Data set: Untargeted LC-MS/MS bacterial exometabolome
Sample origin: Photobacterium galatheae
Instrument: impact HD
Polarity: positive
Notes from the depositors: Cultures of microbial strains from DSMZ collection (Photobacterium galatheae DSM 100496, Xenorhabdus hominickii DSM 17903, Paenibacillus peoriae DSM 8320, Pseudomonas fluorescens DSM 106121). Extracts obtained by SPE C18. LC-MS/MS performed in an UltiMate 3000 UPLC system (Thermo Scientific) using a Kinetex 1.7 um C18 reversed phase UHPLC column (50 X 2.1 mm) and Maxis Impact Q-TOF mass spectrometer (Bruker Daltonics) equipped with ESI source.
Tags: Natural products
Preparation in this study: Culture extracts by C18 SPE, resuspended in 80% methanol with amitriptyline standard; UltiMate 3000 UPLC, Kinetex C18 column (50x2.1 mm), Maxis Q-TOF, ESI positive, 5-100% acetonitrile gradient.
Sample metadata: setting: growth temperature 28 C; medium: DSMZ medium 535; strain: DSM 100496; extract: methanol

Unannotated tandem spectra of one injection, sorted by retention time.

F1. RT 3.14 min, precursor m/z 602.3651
strong (>30%): 136.0498 164.0497 183.1198 211.1185 249.1497 277.1475 602.3655
medium (5-30%): 116.0298 166.0293 229.1311 278.1509 279.1269 326.1933 487.2976

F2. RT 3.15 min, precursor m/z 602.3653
strong (>30%): 136.0500 164.0497 183.1200 211.1187 249.1502 277.1476 602.3666
medium (5-30%): 116.0299 166.0294 229.1312 278.1506 279.1268 326.1933 487.2986

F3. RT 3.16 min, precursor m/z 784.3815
strong (>30%): 217.1085 245.1069 343.1520 360.1805 371.1492
medium (5-30%): 216.0987 234.1111 246.1101 263.1191 313.1403 341.1362 361.1769 372.1521 730.3464

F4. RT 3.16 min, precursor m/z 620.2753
strong (>30%): 217.1087 245.1067 360.1799
medium (5-30%): 116.0300 152.0482 185.0634 211.1190 218.1120 233.0724 261.0705 263.1197 293.1441 326.1927 540.0032

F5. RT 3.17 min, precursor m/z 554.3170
strong (>30%): 229.1314 326.1931
medium (5-30%): 70.0138 200.1121 201.0966 230.1340 327.1964
weak (<5%): 86.0494 116.0301 126.0157 183.1201 195.0846 229.0955 328.1979

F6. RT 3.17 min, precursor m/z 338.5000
strong (>30%): 110.0293 147.0783 244.1442
medium (5-30%): 70.0135 84.0332 120.0406 129.0637 130.0487 217.1091 226.1052 226.1316 245.1477 266.1405 313.1713

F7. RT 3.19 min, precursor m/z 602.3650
strong (>30%): 136.0502 164.0496 183.1198 211.1188 249.1500 277.1474 602.3659
medium (5-30%): 116.0296 201.1117 229.1307 257.1072 278.1501 326.1927 487.2980

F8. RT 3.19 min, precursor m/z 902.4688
strong (>30%): 212.0778 229.1315 440.2432 902.4697
medium (5-30%): 230.1346 332.1104 343.1841 350.1222 435.2161 441.2460 447.1797 463.2127 674.3167 675.3201

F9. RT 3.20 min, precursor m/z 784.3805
strong (>30%): 217.1082 245.1064 326.1935 341.1667 343.1517 360.1806 371.1495 409.2354
medium (5-30%): 116.0297 229.1312 230.0897 244.1081 341.1361 361.1765

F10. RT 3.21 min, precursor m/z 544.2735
strong (>30%): 116.0300 120.0407 173.0614
medium (5-30%): 70.0133 86.0494 110.0284 156.0443 183.1206 195.0872 197.1019 211.1194 215.1143 229.1303 263.1222

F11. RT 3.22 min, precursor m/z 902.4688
strong (>30%): 212.0773 229.1311 440.2435 902.4681
medium (5-30%): 230.1339 326.1933 343.1843 350.1219 435.2162 438.1544 441.2454 463.2126 579.2401 674.3177

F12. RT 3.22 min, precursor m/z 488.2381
strong (>30%): 116.0299 134.0341 213.0982 247.1346
medium (5-30%): 70.0131 86.0486 120.0414 206.0667 229.1315 251.0992 263.1193 275.1315 362.1353 485.2828

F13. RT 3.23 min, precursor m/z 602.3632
strong (>30%): 136.0498 164.0134 164.0498 183.1198 211.1185 249.1499 277.1475 326.1930 602.3658
medium (5-30%): 116.0300 229.1313 277.1112 278.1508 487.2980

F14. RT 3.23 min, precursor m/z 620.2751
strong (>30%): 217.1088 245.1068 263.1195 360.1802 540.0027
medium (5-30%): 116.0301 120.0409 136.0387 218.1121 235.1215 246.1096 326.1923 477.9837 558.0150

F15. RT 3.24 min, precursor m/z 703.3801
strong (>30%): 183.1198 211.1183 229.1311 326.1935 350.1691 351.1879 378.1668
medium (5-30%): 237.0752 249.0665 327.1956 334.1629 379.1753 588.3121 700.4016

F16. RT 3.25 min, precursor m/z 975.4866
strong (>30%): 326.1931 509.1951 600.3503 622.2838 650.2791 860.4223 975.4862
medium (5-30%): 134.0340 211.1183 275.1322 485.2821 623.2861 651.2812 861.4251

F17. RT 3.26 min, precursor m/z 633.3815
strong (>30%): 86.0495 187.1156 201.0961 215.1137 217.1082 229.1316 245.0743 245.1639 258.0878 284.1431 326.1941 371.1811 389.1935 633.3821

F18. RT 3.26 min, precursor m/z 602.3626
strong (>30%): 136.0492 164.0133 164.0498 183.1198 211.1182 229.1310 249.1494 277.1474
medium (5-30%): 116.0294 277.1103 278.1511 326.1929 487.2973 602.3666

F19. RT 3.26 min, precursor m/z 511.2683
strong (>30%): 70.0133 86.0485 110.0290 116.0297 120.0409 171.1180 199.0914 217.1078 229.1310 245.0923 283.1126 342.1686 455.2581 511.2649

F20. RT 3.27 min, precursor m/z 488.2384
strong (>30%): 213.0983
medium (5-30%): 70.0130 86.0491 116.0300 120.0406 134.0331 173.0970 206.0725 214.1014 229.1321 247.1334 251.0997 263.1201 326.1944

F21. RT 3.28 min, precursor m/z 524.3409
strong (>30%): 169.1024 197.1013
medium (5-30%): 70.0133 86.0489 116.0297 170.1055 185.1359 198.1047 213.1346 215.1142 310.1976 312.1767
weak (<5%): 211.1192 313.1795

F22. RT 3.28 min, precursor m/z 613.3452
strong (>30%): 183.1199 211.1185 260.1308 288.1282
medium (5-30%): 116.0297 184.1239 193.0439 229.1317 261.1335 263.1189 289.1303 326.1932 360.1808 385.1891

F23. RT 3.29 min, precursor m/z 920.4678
strong (>30%): 344.1692 588.3023
medium (5-30%): 213.0980 217.1086 227.0786 245.1066 297.1276 326.1952 345.1718 360.1789 394.1862 457.2380 589.3077 758.4121

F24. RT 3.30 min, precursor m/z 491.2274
strong (>30%): 213.0983
medium (5-30%): 70.0131 86.0492 104.0096 116.0302 120.0408 199.1537 206.0736 214.1017 227.1520 229.1300 251.1001
weak (<5%): 110.0281 265.1339

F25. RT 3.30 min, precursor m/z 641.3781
strong (>30%): 201.1118 229.1112 257.1084 641.3781
medium (5-30%): 132.0431 183.1193 217.1086 225.1472 258.1122 326.1929 341.1697 395.2183 411.1956 639.3509

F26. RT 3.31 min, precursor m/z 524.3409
strong (>30%): 169.1022 197.1013
medium (5-30%): 70.0136 86.0489 116.0299 170.1052 185.1361 198.1038 211.1179 213.1347 215.1141 310.1977 312.1766 313.1790

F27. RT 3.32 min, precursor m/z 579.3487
strong (>30%): 229.1312 326.1931
medium (5-30%): 86.0489 226.1311 230.1351 254.1296 327.1964
weak (<5%): 70.0134 113.0295 126.0159 195.0858 211.1181 227.1324 328.1982

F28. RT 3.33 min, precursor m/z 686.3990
strong (>30%): 116.0296 169.1019 197.1011 217.1099 229.1320 255.1488 312.1769
medium (5-30%): 211.1187 227.1515 234.1097 311.1814 352.2124 360.1796 436.2369

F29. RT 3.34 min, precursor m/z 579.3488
strong (>30%): 229.1314 326.1934
medium (5-30%): 86.0490 226.1314 230.1347 254.1292 327.1967
weak (<5%): 70.0132 113.0299 126.0166 141.0298 195.0847 227.1339 328.1989

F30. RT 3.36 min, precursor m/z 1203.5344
strong (>30%): 217.1088 245.1070 340.1193 360.1797 459.1998 487.1968 602.2646 603.2677
medium (5-30%): 116.0298 341.1220 361.1825 460.2043 488.1992 601.3327
